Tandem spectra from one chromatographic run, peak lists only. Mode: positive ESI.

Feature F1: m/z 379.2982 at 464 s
mz = [98.9844, 116.9943, 377.2953, 227.2057, 377.3427, 190.0461, 166.1643, 343.2640, 379.3030, 211.1430, 377.1674, 221.1327, 268.2619, 340.8018]
relInt = [100, 23, 15, 8, 8, 7, 6, 6, 6, 5, 5, 5, 4, 4]

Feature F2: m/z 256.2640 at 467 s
mz = [256.2656, 239.1595, 111.1172, 85.1002, 117.0842]
relInt = [100, 14, 10, 7, 7]

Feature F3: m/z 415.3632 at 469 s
mz = [151.0743, 191.1083, 415.3623, 159.9698, 152.0794, 119.0862, 165.0890, 311.3012, 413.3190, 191.1800, 137.1315, 354.3022, 103.0741, 407.8108, 125.1340, 227.2040, 81.0699, 264.2839, 310.2797, 192.1117, 294.2452]
relInt = [100, 24, 11, 9, 8, 8, 7, 7, 6, 5, 5, 5, 5, 4, 4, 4, 4, 4, 4, 3, 3]

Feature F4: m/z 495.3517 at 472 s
mz = [311.2950, 133.0856, 312.2989, 89.0593, 177.1120, 171.1388, 80.0541, 221.1452, 87.0444, 425.2831, 309.1901, 227.2012, 137.1292, 265.1646, 111.1164, 313.2975, 199.1218, 233.2270, 311.6729, 327.1976, 371.2235, 353.2179, 175.0931, 199.1705]
relInt = [100, 36, 21, 21, 19, 9, 6, 5, 5, 4, 4, 4, 3, 3, 3, 3, 3, 3, 2, 2, 2, 2, 2, 2]

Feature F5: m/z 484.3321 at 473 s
mz = [311.2955, 312.2951, 89.0581, 481.3476, 267.2656, 317.2581, 291.2117, 101.0937, 120.0888, 157.1739, 464.2790, 173.0183, 231.1943, 113.1308, 151.1058, 482.3138, 266.2191, 321.2413, 313.2744, 321.7325, 254.1440, 351.7014, 81.0316, 421.2486, 464.3290, 346.2167, 81.0696, 177.1622, 189.1464, 425.3700, 436.3681, 297.2343, 357.1941]
relInt = [100, 45, 27, 23, 10, 10, 9, 8, 8, 8, 8, 8, 8, 8, 8, 8, 7, 7, 7, 7, 7, 6, 6, 6, 6, 6, 6, 6, 6, 6, 6, 5, 5]

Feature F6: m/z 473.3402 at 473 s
mz = [311.2931, 312.2995, 177.1101, 133.0846, 89.0597, 283.2631, 227.1993, 171.1375, 471.3247, 221.1396, 90.0596, 229.1204, 470.3586, 117.0812, 143.1074, 87.0438, 268.2616, 81.0726, 124.0770, 237.1334, 146.0908, 116.9976, 325.3378, 85.0954, 95.0816, 98.9855, 175.0989, 83.0838, 127.1088, 199.1712, 135.0964, 174.0678, 310.9431, 311.2375, 83.0459, 97.1000]
relInt = [100, 29, 24, 21, 20, 19, 14, 12, 9, 8, 6, 6, 5, 5, 5, 5, 5, 4, 4, 4, 4, 4, 4, 4, 4, 3, 3, 3, 3, 3, 3, 3, 3, 3, 2, 2]

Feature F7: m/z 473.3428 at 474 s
mz = [311.2938, 312.2982, 133.0854, 89.0610, 177.1120, 95.0851, 471.3320, 227.2019, 470.3530, 87.0417, 221.1302, 171.1390, 175.0954, 90.0637, 134.0902, 324.3235, 175.1326, 183.0748, 471.8031]
relInt = [100, 24, 23, 15, 10, 9, 8, 6, 6, 5, 5, 4, 3, 3, 3, 3, 3, 2, 2]

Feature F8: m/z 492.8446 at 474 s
mz = [311.2950, 133.0853, 89.0584, 312.2976, 177.1104, 297.2811, 227.2006, 131.0700, 102.0672, 219.1319, 381.8254, 490.4690, 91.0748, 115.1133, 144.0788, 111.0451, 137.1305, 209.1128, 243.1529, 333.1919, 109.1042, 221.1420, 81.0699, 124.0796, 131.0047, 199.1259, 359.2789, 171.1360, 209.1422]
relInt = [100, 23, 20, 18, 8, 7, 6, 4, 3, 3, 3, 3, 3, 3, 3, 3, 3, 2, 2, 2, 2, 2, 2, 2, 2, 2, 2, 2, 2]

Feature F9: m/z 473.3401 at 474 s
mz = [311.2967, 89.0580, 133.0850, 312.3006, 177.1084, 221.1399, 98.9860, 267.2683, 227.1962, 471.3221, 305.1033, 117.0888, 289.2921, 312.1207, 313.3016, 401.2096, 462.3491, 457.2802, 459.3844, 102.0671, 283.1813, 323.2464, 471.3938, 87.0427, 273.2610, 103.0412, 265.1617, 327.2072, 137.1341, 283.2633, 470.3449, 145.1037, 155.1799, 309.1945, 270.2584, 282.3133]
relInt = [100, 36, 29, 23, 13, 11, 11, 10, 8, 7, 7, 6, 6, 5, 5, 5, 5, 4, 4, 4, 4, 4, 4, 4, 4, 4, 4, 4, 3, 3, 3, 3, 3, 3, 3, 3]

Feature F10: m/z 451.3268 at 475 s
mz = [311.2931, 133.0847, 89.0582, 177.1121, 312.2971, 267.2654, 255.2222, 81.0692, 131.0698, 113.0616, 146.0924, 183.1140, 203.9359, 90.0629, 169.1957, 442.2790, 172.1716, 83.0857, 125.0943, 149.1321, 275.2755, 283.1730, 309.1928, 87.0463, 221.1357, 434.3467, 300.9917, 302.2199, 353.2246, 108.0695, 201.1144, 436.2056, 134.9957, 86.1035, 98.9852, 293.1824]
relInt = [100, 47, 18, 18, 12, 8, 6, 5, 5, 5, 5, 5, 5, 5, 5, 5, 5, 4, 4, 4, 4, 4, 4, 4, 4, 4, 4, 4, 4, 3, 3, 3, 3, 3, 3, 3]

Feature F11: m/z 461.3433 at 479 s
mz = [283.2628, 311.2961, 284.2656, 458.3537, 124.1256, 221.2269, 172.1264, 97.1027, 410.2415, 128.9635, 121.1003, 165.0608, 443.3435, 312.2727, 458.2937, 161.1413, 459.3440, 163.1406, 285.2612, 323.2999, 191.1012, 311.3420, 359.2329, 405.2960, 122.9312, 168.0552, 217.0349, 199.1345, 369.1717]
relInt = [100, 30, 14, 9, 6, 5, 5, 5, 5, 4, 4, 4, 4, 4, 4, 4, 4, 3, 3, 3, 3, 3, 3, 3, 3, 3, 3, 2, 2]

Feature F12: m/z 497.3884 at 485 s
mz = [311.2932, 494.5634, 317.3186, 135.1153, 495.5662, 121.0952, 175.1479, 339.2952, 123.0937, 171.1321, 197.1319, 348.0557, 120.0863, 240.1641, 479.2040, 231.0796, 177.1113, 203.1234, 256.2684, 433.3388, 479.4409, 123.1179, 268.1573, 355.2034, 381.3192, 308.9865, 495.5181, 481.3298]
relInt = [100, 61, 56, 42, 42, 30, 27, 26, 24, 23, 22, 20, 20, 20, 19, 17, 16, 16, 16, 16, 16, 15, 15, 15, 15, 14, 13, 12]

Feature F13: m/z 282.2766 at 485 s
mz = [282.2798, 109.1012, 264.2649, 208.1114, 85.0991, 89.0628, 257.9918, 200.2022, 163.1448, 184.1708]
relInt = [100, 11, 8, 6, 6, 6, 5, 5, 4, 4]

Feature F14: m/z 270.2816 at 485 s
mz = [151.0834, 81.0703, 84.0804, 97.0995, 267.3176]
relInt = [100, 63, 59, 55, 35]

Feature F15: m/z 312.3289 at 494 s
mz = [312.3265, 161.1330, 85.1010, 131.0849, 166.1242, 211.1695, 133.1052, 100.0622, 155.1036, 225.1305, 293.2423]
relInt = [100, 4, 2, 2, 2, 2, 2, 2, 2, 2, 1]

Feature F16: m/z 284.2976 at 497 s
mz = [115.0811, 86.0619, 133.0834, 259.9009, 253.2149]
relInt = [100, 72, 72, 62, 60]

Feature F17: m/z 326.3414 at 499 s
mz = [326.3449, 324.3341, 88.0777, 284.2938, 183.1131, 211.1552, 283.1574, 215.1777, 285.2905, 116.9940, 173.1322, 113.1301, 279.2126]
relInt = [100, 14, 11, 11, 9, 6, 6, 5, 5, 5, 4, 4, 4]

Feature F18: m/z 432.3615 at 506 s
mz = [98.9841, 191.1094, 432.3579, 164.0840, 109.1001, 189.0916, 325.3096, 424.4319, 165.0925, 151.0768, 152.0819, 430.3903, 393.3658, 414.3439, 153.0846, 295.2639, 85.1016, 176.0849, 229.1113, 141.1597, 145.1049, 163.1139, 346.2829, 217.1217, 198.0143, 430.3066, 165.0506, 81.0704, 119.0852, 123.0789, 123.1170, 210.9932, 334.3095, 397.3322, 413.3422, 179.0032]
relInt = [100, 49, 40, 23, 13, 12, 11, 10, 9, 9, 9, 8, 7, 6, 6, 6, 5, 5, 5, 5, 5, 5, 5, 5, 4, 4, 4, 4, 4, 4, 4, 4, 4, 4, 4, 4]

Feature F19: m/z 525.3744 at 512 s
mz = [525.3774, 523.6025, 522.5974, 345.3657, 135.1195, 139.1483, 303.3253, 312.2975, 341.9979, 405.3801, 493.3118, 109.1025, 235.2372, 262.2652, 408.3539, 125.1236, 391.2625, 131.0771, 523.3895, 149.0953, 193.1585, 385.3838, 257.0985, 123.1182, 149.1299, 327.1956, 179.1746, 333.1884, 465.2341, 509.2556, 151.0947, 506.3476, 245.1502, 254.1931, 346.3493, 364.3595]
relInt = [100, 14, 14, 7, 6, 6, 5, 5, 5, 5, 5, 5, 5, 5, 5, 5, 5, 4, 4, 4, 4, 4, 4, 4, 4, 4, 4, 4, 4, 4, 3, 3, 3, 3, 3, 3]

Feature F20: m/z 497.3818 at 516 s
mz = [497.3837, 494.5689, 160.0770, 495.5710, 179.1817, 123.1155, 317.3227, 97.1021, 98.9836, 283.2620, 153.1621, 161.0760, 87.0450, 115.0572, 165.0665, 203.1262, 142.1643, 169.1883, 177.1650, 495.2938, 182.1907, 142.0282, 321.3210, 326.2576, 155.0096, 167.0874, 457.3452, 83.0835, 139.1492, 171.1390, 209.1877, 95.0829, 107.0870, 229.0371, 116.9923, 318.3293]
relInt = [100, 19, 11, 8, 6, 6, 6, 6, 5, 4, 4, 4, 4, 3, 3, 3, 3, 3, 3, 3, 3, 3, 3, 3, 3, 3, 3, 3, 3, 3, 3, 2, 2, 2, 2, 2]

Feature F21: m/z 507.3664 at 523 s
mz = [507.3667, 311.2909, 339.3332, 227.2004, 489.4259, 171.1478, 117.0946, 199.0725, 340.3320, 505.2583, 95.0858, 135.1174, 149.1344, 319.2766, 377.3059, 505.3954, 245.2218, 98.9811, 504.2892, 505.3554, 206.2008, 273.1287, 169.0845, 370.3368, 306.2284, 307.9171, 504.4214]
relInt = [100, 15, 15, 12, 10, 9, 9, 8, 8, 8, 7, 7, 7, 7, 7, 7, 7, 6, 6, 6, 5, 5, 5, 5, 4, 4, 4]

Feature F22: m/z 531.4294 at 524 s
mz = [227.2006, 199.1698, 200.1724, 311.2966, 117.0915, 228.2048, 175.1335, 528.2919, 145.1072, 171.1394, 305.0675, 292.1854, 339.3256, 157.1270, 78.8704, 365.3452, 133.0892, 473.3614, 283.2681, 429.2582, 511.3819, 512.5070, 154.0169, 515.4058, 95.0836, 197.2235, 201.1638, 267.2777]
relInt = [100, 74, 13, 11, 9, 8, 5, 4, 4, 4, 4, 4, 3, 3, 3, 3, 2, 2, 2, 2, 2, 2, 2, 2, 2, 2, 2, 2]

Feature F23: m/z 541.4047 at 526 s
mz = [541.4052, 282.2772, 133.0877, 199.1674, 233.2364, 283.2785, 310.9633, 227.1934, 193.1626, 309.2202, 539.4648, 137.1320, 539.4099, 109.1010, 287.1868, 370.3155, 207.2099, 286.0071, 413.3383, 460.1552, 520.4771, 254.2506, 283.1724, 336.2213, 177.1083, 204.0739, 210.9947, 239.1449, 267.0148, 337.2861, 523.4135, 421.1678, 538.3336, 281.2979, 419.3907, 452.4062]
relInt = [100, 12, 8, 8, 7, 7, 7, 6, 6, 6, 6, 5, 5, 5, 4, 4, 4, 4, 4, 4, 4, 4, 4, 4, 4, 4, 4, 4, 4, 4, 4, 3, 3, 3, 3, 3]

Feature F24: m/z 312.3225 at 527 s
mz = [312.3262, 84.0820, 310.3088, 138.0999, 268.3075, 283.1733, 102.0921, 200.1669]
relInt = [100, 15, 7, 6, 5, 5, 5, 5]

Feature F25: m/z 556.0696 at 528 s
mz = [553.4080, 554.4131, 227.2015, 373.3859, 244.1644, 186.1240, 204.1462, 185.1173, 117.0896, 303.2302, 157.0997, 349.2591, 145.1035, 553.5395, 139.1461, 249.1857, 490.4871, 81.0283, 554.3244, 509.4079, 135.1017, 553.3036, 202.0783, 123.1144, 283.2631, 237.1229, 83.0874, 119.0874, 233.2234, 497.0015, 207.1320, 215.1776, 276.2784, 293.2644, 535.4908, 552.2698]
relInt = [100, 36, 19, 11, 11, 9, 7, 7, 7, 7, 7, 7, 6, 6, 6, 6, 6, 6, 6, 6, 5, 5, 5, 5, 5, 5, 4, 4, 4, 4, 4, 4, 4, 4, 4, 4]

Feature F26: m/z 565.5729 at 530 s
mz = [310.3100, 282.2811, 565.5670, 311.3131, 281.2914, 283.2826, 299.3177, 227.2022, 327.3405, 309.3277, 213.7738, 563.4730, 563.3876, 204.1392, 244.1671, 300.3034, 78.0327, 203.1813, 228.8180, 243.1152, 265.2159, 400.2745, 103.0715, 151.1515, 157.1253, 312.3165, 387.2329, 482.3286, 169.1979, 294.1970, 361.2653, 348.2420, 146.1108, 249.1477, 329.3435, 387.3260]
relInt = [100, 69, 44, 18, 17, 13, 10, 10, 10, 10, 8, 7, 6, 6, 6, 5, 5, 5, 5, 5, 5, 5, 5, 5, 5, 4, 4, 4, 4, 4, 4, 4, 4, 4, 4, 4]

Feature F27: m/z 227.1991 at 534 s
mz = [227.2018, 166.1521, 185.1590]
relInt = [100, 6, 5]

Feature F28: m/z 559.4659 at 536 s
mz = [559.4736, 124.0846, 87.0443, 117.0878, 207.0417, 490.3783, 145.1008, 523.4634, 497.1234, 289.2111, 123.1182, 515.2752, 557.3627, 151.0965, 261.1874, 285.2643, 307.2527, 189.1671, 169.1263, 349.2485, 301.0779, 133.0885, 143.0767, 183.2095, 312.2899, 557.4564, 121.0988, 229.1082, 263.1976, 305.2524, 229.1365, 241.1903, 276.2689, 291.2272, 347.1695, 457.2784]
relInt = [100, 19, 16, 16, 14, 12, 12, 11, 10, 9, 8, 8, 8, 8, 8, 8, 8, 8, 7, 7, 7, 7, 7, 7, 7, 7, 6, 6, 6, 6, 6, 6, 6, 6, 6, 6]

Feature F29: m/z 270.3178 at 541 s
mz = [270.3148, 193.1485, 190.1121, 251.1150, 252.1917]
relInt = [100, 10, 7, 7, 5]

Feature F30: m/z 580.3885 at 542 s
mz = [580.3894, 255.2311, 282.2763, 117.0910, 560.4749, 562.4921, 559.4645, 186.1238, 543.4912, 405.3637, 109.0995, 233.1732, 137.1327, 561.5042, 85.1047, 227.1974, 411.3142, 195.1480, 561.4738, 282.1931, 326.0362, 535.5228, 267.1782, 389.3515, 235.1738, 350.2199, 562.4463, 563.5222, 267.1992, 324.2955, 330.3289, 578.3971, 177.1615, 228.1889]
relInt = [100, 22, 21, 19, 18, 16, 14, 13, 13, 12, 11, 11, 10, 10, 10, 10, 10, 9, 9, 9, 9, 9, 9, 8, 8, 8, 8, 8, 8, 8, 8, 8, 7, 7]

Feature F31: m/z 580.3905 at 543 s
mz = [580.3889, 255.2301, 227.2010, 578.4092, 559.4711, 207.2122, 117.0981, 310.3199, 577.8951, 305.3252, 225.0717, 538.3705, 578.4661, 138.1306, 93.0709, 297.2734, 560.3649, 564.5186, 351.7283, 173.1181, 233.1733, 309.2711, 130.0836, 235.1612, 123.1161, 173.0807, 199.1763, 294.2086, 546.1890, 563.4634, 280.2623, 401.4058, 443.3618, 577.3726, 177.1626, 228.2047]
relInt = [100, 26, 24, 23, 18, 17, 16, 15, 14, 13, 12, 12, 12, 11, 11, 11, 10, 10, 9, 9, 9, 9, 8, 8, 8, 8, 8, 8, 8, 8, 7, 7, 7, 7, 7, 7]

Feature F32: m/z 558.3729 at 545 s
mz = [558.3723, 135.1147, 124.0873, 504.3348, 81.0707, 175.1454, 227.2016, 143.1142, 87.0419, 117.0885, 125.1398, 88.0489, 98.9747, 255.2366, 138.1354, 193.1215, 391.2020, 448.2698, 402.1389, 133.0900, 233.2232, 151.0736, 264.2702, 301.1939, 228.1951, 255.2062, 315.3130, 229.1382, 94.0661, 375.3510, 115.0764, 237.2199, 315.2329, 367.3585, 555.4626, 305.2433]
relInt = [100, 30, 29, 20, 18, 17, 17, 16, 15, 15, 14, 13, 13, 13, 12, 11, 11, 11, 11, 10, 10, 10, 10, 10, 9, 9, 9, 9, 9, 9, 8, 8, 8, 8, 8, 7]

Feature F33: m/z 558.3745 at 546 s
mz = [558.3701, 556.3652, 124.0898, 503.3260, 457.2718, 255.2274, 556.4410, 139.9791, 203.1202, 556.4124, 555.4050, 107.0826, 214.1077, 398.3463, 524.4539, 179.1732, 227.2007, 185.1332, 261.2044, 281.2786, 419.3791, 121.0837, 177.1697, 247.2398, 299.2667, 87.0415, 317.3121, 359.3648, 420.3377, 441.2862, 465.4441, 515.3302, 555.4382, 310.2861, 543.4942, 357.2851]
relInt = [100, 44, 31, 28, 27, 25, 21, 19, 17, 17, 17, 15, 15, 15, 14, 14, 14, 13, 13, 13, 13, 12, 12, 12, 12, 12, 12, 12, 12, 12, 11, 11, 11, 10, 10, 10]

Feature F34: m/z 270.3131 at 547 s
mz = [270.3146, 250.2157]
relInt = [100, 4]

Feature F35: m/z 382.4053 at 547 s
mz = [382.4044, 310.3073, 87.0429, 328.3214, 107.0882, 287.9021, 100.0732, 338.9831, 380.2974, 159.1563, 338.3352, 98.9793, 158.1089, 261.1454]
relInt = [100, 13, 10, 10, 9, 7, 7, 7, 6, 5, 5, 5, 5, 4]

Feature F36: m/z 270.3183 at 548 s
mz = [270.3164, 210.2350, 211.2313, 85.1013, 173.1349]
relInt = [100, 7, 5, 4, 3]

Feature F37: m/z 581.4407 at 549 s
mz = [581.4388, 367.3564, 579.5474, 324.2927, 579.5089, 561.4739, 295.3030, 345.3290, 282.2716, 579.3490, 579.1842, 579.4189, 137.1348, 281.2939, 311.3040, 323.7022, 103.0799, 251.1975, 258.1618, 323.2992, 188.1234, 563.4965, 165.1622, 135.1104, 536.5582, 89.0598, 175.1479, 280.2741, 301.2604, 189.1659, 408.2571, 514.8821, 283.2797, 561.5473, 314.2752, 187.0355]
relInt = [100, 7, 4, 2, 2, 2, 2, 1, 1, 1, 1, 1, 1, 1, 1, 1, 1, 1, 1, 1, 1, 1, 1, 1, 1, 1, 1, 1, 1, 1, 1, 1, 1, 1, 1, 1]

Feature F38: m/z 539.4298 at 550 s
mz = [539.4276, 282.2777, 536.5837, 87.0443, 537.5303, 536.3616, 285.0193, 252.2696, 537.5751, 537.2486, 283.2571, 311.2924, 412.4023, 537.6429, 257.2180, 247.2332, 537.4339, 358.2370, 520.2943, 268.2758, 536.5175, 221.1343, 256.2421, 299.3291, 536.1683, 159.1199, 427.3305, 283.1876, 537.1744, 83.0869, 155.1403, 255.1689, 263.2326, 284.2975, 382.3960, 506.4829]
relInt = [100, 97, 26, 19, 17, 16, 15, 14, 13, 13, 11, 10, 10, 10, 9, 9, 9, 8, 8, 8, 8, 7, 7, 7, 7, 7, 7, 6, 6, 6, 6, 6, 6, 6, 6, 6]

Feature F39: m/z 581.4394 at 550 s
mz = [581.4393, 581.3467]
relInt = [100, 1]

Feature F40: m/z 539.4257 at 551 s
mz = [539.4299, 282.2783, 536.5802, 283.2859, 537.5446, 372.1093, 223.0595, 200.1711, 396.8976, 536.4213, 299.3054, 255.2473, 311.2995, 125.0947, 199.0972, 122.1038, 200.9135, 256.2265, 238.2432, 256.2586, 537.3676, 371.1111, 397.2568, 480.1749, 420.3823, 426.7945, 537.2568, 148.1191, 536.4975, 165.0841, 182.1077, 228.0235, 300.2913]
relInt = [100, 44, 16, 12, 7, 6, 5, 5, 5, 5, 4, 4, 4, 4, 4, 4, 4, 4, 3, 3, 3, 3, 3, 3, 3, 3, 3, 2, 2, 2, 2, 2, 2]

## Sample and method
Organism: Homo sapiens
MS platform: maXis
Preparation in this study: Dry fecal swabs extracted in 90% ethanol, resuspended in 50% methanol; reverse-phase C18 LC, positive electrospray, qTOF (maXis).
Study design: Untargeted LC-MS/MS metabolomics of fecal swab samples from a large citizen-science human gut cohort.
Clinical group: unhealthy (not otherwise specified)
Material: feces
Extract: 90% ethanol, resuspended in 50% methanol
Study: AmericanGut3K dataset
